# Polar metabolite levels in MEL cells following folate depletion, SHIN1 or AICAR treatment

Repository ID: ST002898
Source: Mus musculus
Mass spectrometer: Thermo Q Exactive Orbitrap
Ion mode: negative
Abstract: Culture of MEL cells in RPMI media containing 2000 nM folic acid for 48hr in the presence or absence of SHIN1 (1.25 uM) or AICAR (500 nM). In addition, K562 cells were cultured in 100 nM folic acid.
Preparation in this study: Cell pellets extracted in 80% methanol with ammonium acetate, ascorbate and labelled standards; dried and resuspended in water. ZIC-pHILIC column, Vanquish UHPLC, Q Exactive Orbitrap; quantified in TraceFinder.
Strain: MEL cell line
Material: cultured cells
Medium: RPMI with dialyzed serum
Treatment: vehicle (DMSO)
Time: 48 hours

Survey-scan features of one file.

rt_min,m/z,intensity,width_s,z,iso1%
8.60,291.035,2.0e7,11,1,12
8.60,115.003,1.8e7,9,1,5
8.60,180.991,1.0e7,9,-,-
8.60,182.988,3.7e6,9,-,-
8.60,214.996,3.5e6,9,-,-
8.60,216.993,1.3e6,9,-,-
8.60,383.046,1.0e6,11,-,-
8.64,191.019,1.8e7,14,1,6
8.64,335.042,1.5e7,14,1,10
8.64,129.019,1.1e7,16,1,6
8.64,136.033,7.8e6,18,-,-
8.64,289.037,5.2e6,14,1,11
8.64,334.046,3.4e6,14,-,-
8.64,87.009,3.2e6,39,-,-
8.64,144.006,2.4e6,16,-,-
8.64,128.035,2.0e6,23,-,-
8.64,391.032,1.8e6,9,-,-
8.64,288.040,1.4e6,11,-,-
8.64,345.027,1.1e6,7,-,-
8.64,379.032,1.0e6,11,-,-
8.64,322.046,9.8e5,18,-,-
8.68,323.042,3.4e6,25,-,-
8.68,190.035,1.1e6,16,-,-
8.68,305.032,9.6e5,25,1,15
8.72,134.046,1.3e6,11,-,-
8.72,147.029,9.7e5,16,-,-
8.76,161.009,6.1e6,41,-,-
8.76,275.040,3.0e6,20,1,12
8.76,128.983,1.1e6,23,-,-
8.79,207.051,1.4e6,11,-,-
8.79,118.051,1.0e6,14,-,-
8.87,201.051,2.1e7,11,1,8
8.87,345.075,4.2e6,11,1,13
8.87,153.019,2.9e6,14,1,7
8.87,141.030,2.4e6,11,1,5
8.87,315.056,1.5e6,23,1,10
8.87,350.072,1.4e6,16,-,-
8.87,154.062,1.2e6,16,-,-
8.91,88.040,5.2e6,9,-,-
8.91,128.035,1.3e6,16,-,-
8.91,375.085,1.1e6,11,1,12
8.91,439.148,1.0e6,14,1,21
8.94,130.051,1.8e7,14,1,5
8.94,171.006,1.7e7,14,1,4
8.94,318.095,1.5e7,14,1,10
8.94,256.095,3.2e6,14,1,8
8.94,197.022,3.1e6,14,1,5
8.98,165.040,4.2e7,11,1,6
8.98,309.063,2.2e7,11,1,9
8.98,339.074,8.6e6,9,1,12
8.98,308.067,5.5e6,11,-,-
8.98,129.019,2.3e6,36,-,-
8.98,338.077,2.2e6,9,-,-
9.02,155.994,7.9e6,16,1,5
9.02,353.053,1.0e6,18,1,11
9.13,185.020,4.7e6,11,1,7
9.13,113.035,3.7e6,14,1,5
9.17,147.030,1.5e6,32,1,6
9.17,128.035,1.2e6,16,-,-
9.21,346.056,1.2e6,14,1,9
9.25,304.067,6.6e6,16,1,11
9.25,165.019,1.5e6,14,1,8
9.25,127.051,1.3e6,9,1,6
9.29,145.062,2.1e7,11,1,6
9.29,319.047,3.6e6,11,1,10
9.29,367.051,1.2e6,14,1,13
9.32,94.980,5.9e6,43,-,-
9.32,662.102,5.4e6,14,1,24
9.32,128.035,2.8e6,11,1,6
9.32,540.052,2.4e6,14,1,17
9.32,351.056,1.2e6,14,-,-
9.36,115.023,1.1e6,7,-,-
9.36,231.062,1.0e6,18,-,-
9.40,175.024,1.6e8,14,1,7
9.40,131.046,1.7e7,11,1,5
9.40,115.003,3.5e6,11,1,5
9.40,174.017,2.9e6,18,-,-
9.40,359.042,2.2e6,14,1,16
9.40,86.024,2.0e6,9,1,9
9.44,362.036,3.0e7,14,1,15
9.48,185.995,1.8e6,11,-,-
9.48,186.011,1.5e6,11,-,-
9.51,186.004,2.4e8,16,1,7
9.51,114.019,9.9e7,14,1,4
9.51,373.016,2.6e7,11,1,13
9.51,94.980,5.8e6,43,-,-
9.51,86.025,5.3e6,11,-,-
9.51,141.006,4.8e6,14,1,5
9.51,394.998,3.2e6,16,1,14
9.51,142.014,2.7e6,16,1,8
9.51,207.986,1.4e6,16,1,9
9.51,70.030,1.1e6,14,-,-
9.55,389.011,2.3e6,14,1,14
9.55,185.996,1.7e6,16,-,-
9.55,371.000,1.3e6,16,1,13
9.67,173.020,1.1e6,14,-,-
9.71,306.076,2.6e6,16,-,-
9.71,334.078,9.5e5,16,1,10
9.74,318.046,1.2e7,14,1,13
9.74,214.048,4.2e6,14,1,5
9.78,105.019,3.6e6,23,-,-
9.78,279.052,3.6e6,9,1,10
9.78,193.035,3.1e6,18,1,7
9.78,203.019,2.7e6,16,1,9
9.82,146.046,2.3e8,11,1,6
9.82,128.035,3.5e7,11,1,6
9.82,102.056,1.2e7,11,1,4
9.82,152.059,4.0e6,11,-,-
9.82,96.969,2.9e6,7,-,-
9.82,315.081,2.4e6,11,1,11
9.82,168.027,2.3e6,16,1,10
9.82,318.083,1.8e6,32,1,13
9.82,174.040,1.1e6,11,-,-
9.82,305.051,1.1e6,18,1,11
9.86,329.112,1.6e6,11,1,13
9.90,408.078,1.5e7,18,1,16
9.90,244.059,4.1e6,14,1,7
9.90,182.058,3.7e6,14,1,6
9.93,114.019,2.4e6,9,-,-
10.01,132.030,1.6e7,11,1,4
10.01,137.040,3.6e6,11,-,-
10.01,75.009,3.3e6,14,-,-
10.01,435.078,2.4e6,18,1,19
10.05,337.105,3.2e6,14,1,10
10.05,322.078,2.9e6,16,1,11
10.05,308.079,1.3e6,18,1,11
10.05,364.069,1.1e6,14,1,16
10.09,164.056,4.3e7,18,1,6
10.09,274.056,6.1e6,18,1,11
10.09,304.067,1.1e6,14,1,13
10.16,279.052,5.3e6,9,-,-
10.16,426.022,4.0e6,16,1,11
10.16,337.055,2.7e6,11,1,10
10.20,115.003,1.7e6,9,1,5
10.24,147.030,9.0e6,25,1,5
10.24,94.980,5.8e6,14,-,-
10.24,117.019,3.8e6,11,1,4
10.24,71.014,1.2e6,11,-,-
10.28,606.074,1.5e7,14,1,19
10.28,105.019,4.3e6,39,-,-
10.28,302.533,3.0e6,14,2,25
10.32,100.004,1.4e6,14,-,-
10.32,168.990,1.1e6,9,-,-
10.32,613.141,9.9e5,11,1,20
10.32,361.017,9.5e5,12,-,-
10.35,258.038,1.5e6,12,1,6
10.35,231.014,1.3e6,14,1,8
10.39,191.019,8.6e6,37,1,7
10.39,129.019,4.6e6,25,1,5
10.39,87.009,1.8e6,35,-,-
10.39,209.030,1.7e6,18,1,7
10.39,231.050,1.1e6,12,1,11
10.43,94.980,5.7e6,9,-,-
10.51,163.025,4.4e6,14,1,6
10.51,207.014,3.7e6,14,1,6
10.55,185.009,1.2e6,25,1,9
10.66,321.026,2.0e6,23,1,10
10.66,103.003,1.1e6,14,-,-
10.70,105.019,1.2e8,7,-,-
10.70,112.004,2.5e6,9,1,5
10.70,130.014,2.3e6,7,1,6
10.70,185.020,1.1e6,16,1,8
10.74,177.004,2.3e7,18,1,6
10.74,206.030,4.1e6,14,1,7
10.74,355.015,3.9e6,16,1,13
10.74,174.004,3.7e6,14,1,7
10.74,392.027,3.6e6,11,1,12
10.74,134.017,2.5e6,9,-,-
10.74,102.019,1.7e6,11,-,-
10.74,259.022,1.3e6,14,1,7
10.74,114.019,1.1e6,9,-,-
10.78,363.001,9.4e7,14,1,12
10.78,362.005,2.3e7,18,-,-
10.78,396.971,2.2e6,14,1,14
10.78,376.997,1.6e6,16,1,12
10.78,333.059,1.4e6,14,1,10
10.78,198.986,1.0e6,18,-,-
10.81,105.019,1.3e8,14,1,4
10.81,133.014,6.4e7,11,-,-
10.81,319.011,1.0e7,11,1,10
10.81,115.003,5.9e6,11,1,4
10.81,86.025,5.2e6,14,1,3
10.81,318.015,2.7e6,11,-,-
10.81,158.009,2.4e6,14,-,-
10.81,275.021,1.0e6,9,-,-
10.85,170.993,1.1e6,11,-,-
10.89,94.980,6.4e6,28,-,-
10.89,75.009,5.6e6,9,-,-
10.89,179.056,4.6e6,14,1,7
10.89,289.032,1.5e6,16,-,-
10.89,349.021,1.2e6,9,-,-
10.89,96.969,1.1e6,50,-,-
10.93,393.011,4.9e7,11,1,13
10.93,392.015,1.2e7,11,-,-
10.93,321.046,1.1e6,11,1,12
10.97,75.009,1.3e7,9,1,2
10.97,146.993,9.6e5,11,-,-
11.01,437.018,3.1e6,27,1,18
11.04,135.024,3.8e6,11,-,-
11.04,117.019,2.2e6,11,-,-
11.04,88.988,2.2e6,16,-,-
11.04,72.993,1.2e6,18,-,-
11.04,207.022,1.1e6,21,-,-
11.04,134.987,1.0e6,9,-,-
11.04,207.006,1.0e6,11,-,-
11.08,135.030,6.8e8,21,1,5
11.08,207.014,1.9e8,18,1,7
11.08,415.036,8.7e6,21,1,16
11.08,438.981,2.6e6,16,1,16
11.08,104.035,2.5e6,7,-,-
11.08,647.005,2.3e6,14,1,27
11.08,534.969,1.0e6,18,1,28
11.12,423.022,1.9e8,34,1,14
11.12,422.026,4.7e7,34,-,-
11.12,505.987,3.4e7,14,1,12
11.12,135.033,1.0e7,11,-,-
11.12,527.956,7.4e6,16,1,28
11.12,735.981,5.8e6,14,1,32
11.12,135.036,4.1e6,14,-,-
11.12,456.992,3.8e6,21,1,18
11.12,426.020,2.9e6,14,1,11
11.12,367.486,2.4e6,14,2,32
11.12,89.024,2.1e6,37,-,-
11.12,135.038,1.7e6,14,-,-
11.12,264.473,1.5e6,16,-,-
11.12,128.035,1.4e6,103,-,-
11.12,87.008,1.1e6,27,-,-
11.12,89.006,1.1e6,18,-,-
11.16,263.474,1.2e7,16,2,24
11.16,565.048,4.3e6,14,1,16
11.20,176.020,1.5e7,14,1,4
11.20,104.035,1.2e7,11,1,3
11.20,132.030,1.0e6,14,-,-
11.23,392.027,1.2e6,11,-,-
11.23,423.052,1.1e6,34,-,-
11.27,134.047,3.4e6,25,-,-
11.27,163.024,1.7e6,32,-,-
11.31,228.996,1.5e6,46,-,-
11.39,259.022,1.3e6,14,-,-
11.42,94.980,6.4e6,57,-,-
11.42,425.080,2.9e6,14,1,16
11.42,75.008,2.1e6,9,-,-
11.42,135.024,1.2e6,9,-,-
11.46,184.985,1.7e6,14,-,-
11.54,118.998,2.7e7,14,1,4
11.54,335.006,1.8e7,14,1,10
11.54,246.990,1.7e6,11,-,-
11.58,334.010,4.4e6,14,-,-
11.65,351.037,2.2e6,48,-,-
11.73,338.066,2.7e6,14,1,11
11.81,313.003,1.8e6,14,1,7
11.81,304.995,1.2e6,14,1,10
11.85,88.988,3.0e7,9,-,-
11.85,165.040,3.4e6,16,1,5
11.85,209.030,2.9e6,14,1,6
11.85,336.057,1.6e6,28,1,11
11.85,158.009,1.3e6,14,1,6
11.85,166.975,1.0e6,12,-,-
11.88,307.011,9.6e5,14,1,8
11.92,88.988,5.7e7,11,1,2
11.92,220.939,1.2e7,11,1,4
11.92,298.916,3.8e6,9,-,-
11.92,148.954,2.2e6,11,-,-
11.92,233.010,1.2e6,14,1,7
11.96,611.146,1.6e7,11,1,24
11.96,305.068,9.2e6,11,2,26
11.96,210.972,3.8e6,16,1,2
11.96,617.153,2.1e6,14,1,21
11.96,270.938,1.8e6,16,-,-
11.96,308.072,1.3e6,14,-,-
11.96,209.975,1.1e6,11,-,-
12.00,288.949,3.1e6,18,-,-
12.00,103.003,1.1e6,14,1,4
12.07,204.999,1.9e6,14,1,7
12.07,204.015,1.1e6,12,-,-
12.11,96.960,4.1e6,12,-,-
12.15,194.927,2.3e6,9,-,-
12.15,174.040,2.0e6,14,1,6
12.17,504.929,4.3e6,13,1,22
12.19,482.960,1.1e7,14,1,10
12.19,94.980,4.7e6,12,-,-
12.19,251.961,3.7e6,14,2,23
12.23,173.009,5.0e6,14,1,7
12.23,129.019,2.4e6,14,1,5
12.27,191.019,6.5e7,21,1,7
12.27,338.988,1.0e7,14,1,7
12.27,111.008,4.4e6,21,1,6
12.31,94.980,5.1e6,16,-,-
12.31,294.993,2.5e6,26,1,5
12.31,372.970,2.4e6,23,1,13
12.31,105.019,1.8e6,166,-,-
12.31,360.057,1.2e6,23,1,16
12.46,354.061,3.6e6,12,1,12
12.46,481.977,3.5e6,16,1,11
12.46,251.469,2.3e6,16,2,21
12.48,503.945,9.6e5,14,1,23
12.50,337.041,1.2e6,14,1,11
12.66,390.068,1.3e7,16,1,16
12.69,319.030,1.8e6,30,1,13
12.85,344.026,6.1e6,16,1,13
12.89,94.980,4.6e6,16,-,-
12.89,304.060,1.7e6,14,1,12
13.01,116.983,5.5e6,22,1,3
13.03,334.041,2.2e6,22,1,12
13.11,94.981,4.0e6,9,-,-
13.11,320.026,2.0e6,10,1,11
13.13,271.472,9.4e5,15,2,23
13.15,94.980,4.4e6,15,-,-
13.15,521.983,2.4e6,15,1,11
13.15,543.951,1.7e6,15,1,23
13.33,347.026,2.1e6,18,1,14
13.63,127.004,2.2e6,12,1,5
13.85,94.980,4.6e6,10,-,-
13.87,172.958,1.9e6,216,-,-
13.90,173.009,1.6e6,76,1,7
13.92,173.104,9.3e6,19,1,6
13.92,131.082,1.4e6,18,1,5
13.97,94.980,4.5e6,32,-,-
13.97,183.112,1.8e6,19,-,-
14.46,94.980,3.9e6,6,-,-
14.54,94.981,3.5e6,6,-,-
14.64,194.906,1.2e6,99,-,-
14.66,299.004,2.9e6,21,1,12
14.79,94.980,3.8e6,30,-,-
14.91,94.980,3.6e6,10,-,-
15.51,94.980,4.2e6,70,-,-
16.36,94.980,3.6e6,19,-,-
16.81,94.980,3.5e6,21,-,-
17.46,100.985,3.4e6,8,-,-
17.53,94.980,3.5e6,32,-,-
17.58,144.975,1.4e6,9,-,-
17.73,144.975,3.0e6,9,-,-
17.85,897.706,1.0e6,16,-,-
17.87,824.727,6.9e6,18,-,-
17.87,685.777,4.1e6,17,1,11
17.87,930.691,3.6e6,17,1,11
17.87,579.810,3.5e6,17,1,12
17.87,368.383,2.1e6,20,2,59
17.87,348.387,1.9e6,20,-,-
17.87,401.369,1.9e6,20,1,5
17.87,484.849,1.0e6,21,-,-
17.89,400.867,5.6e7,21,1,5
17.89,162.960,5.2e7,28,1,1
17.89,334.896,4.8e7,24,1,4
17.89,294.903,3.5e7,24,1,3
17.89,367.882,2.3e7,20,1,5
17.89,347.885,2.1e7,20,1,5
17.89,440.860,1.9e7,21,1,5
17.89,166.957,9.5e6,30,-,-
17.89,312.914,6.8e6,24,-,-
17.89,718.762,4.8e6,17,1,11
17.89,665.779,4.7e6,17,1,10
17.89,559.814,4.0e6,17,1,9
17.89,314.899,2.9e6,20,1,6
17.89,738.758,2.9e6,16,1,11
17.89,453.849,1.8e6,18,-,-
17.89,80.012,1.8e6,24,-,-
17.89,844.725,1.4e6,16,1,11
17.92,228.931,6.7e7,26,1,2
17.92,188.939,4.5e7,28,1,2
17.92,100.985,2.7e7,17,1,1
17.92,268.924,1.7e7,24,1,2
17.92,612.798,1.3e7,20,1,8
17.92,140.978,1.2e7,34,-,-
17.92,184.968,7.9e6,33,1,3
17.92,546.823,6.7e6,20,1,7
17.92,632.794,4.1e6,17,1,10
17.92,144.975,3.9e6,20,-,-
17.92,771.746,2.3e6,17,1,19
17.92,96.988,1.8e6,31,-,-
17.92,791.741,1.8e6,16,1,17
17.92,526.827,1.4e6,18,1,11
17.92,480.852,1.2e6,18,-,-
17.94,122.967,3.4e7,31,1,1
17.94,206.949,1.3e7,30,1,3
17.94,506.831,1.0e7,21,1,7
17.94,272.921,9.9e5,27,-,-
17.99,620.784,1.3e6,13,-,-
17.99,726.749,9.6e5,14,1,17
18.01,673.768,1.2e6,14,1,13
18.01,640.780,1.2e6,14,1,23
18.01,693.764,1.1e6,14,1,18
18.01,567.801,9.5e5,14,1,14
18.06,408.854,4.4e6,13,1,12
18.06,94.980,3.1e6,30,-,-
18.06,840.703,1.2e6,14,1,11
18.08,375.869,3.7e6,16,1,11
18.08,355.872,3.4e6,14,1,14
18.08,628.772,2.3e6,13,1,9
18.08,342.883,1.4e6,13,1,9
18.11,456.834,4.1e6,13,1,7
18.11,522.805,2.4e6,14,1,7
18.11,562.799,1.5e6,16,1,8
18.13,416.841,8.7e6,13,1,6
18.13,350.870,8.2e6,14,1,3
18.15,310.877,8.6e6,16,1,3
18.15,363.859,1.3e6,10,1,16
18.15,284.898,1.2e6,16,-,-
18.15,383.855,1.0e6,10,1,17
18.18,244.905,1.3e7,16,1,2
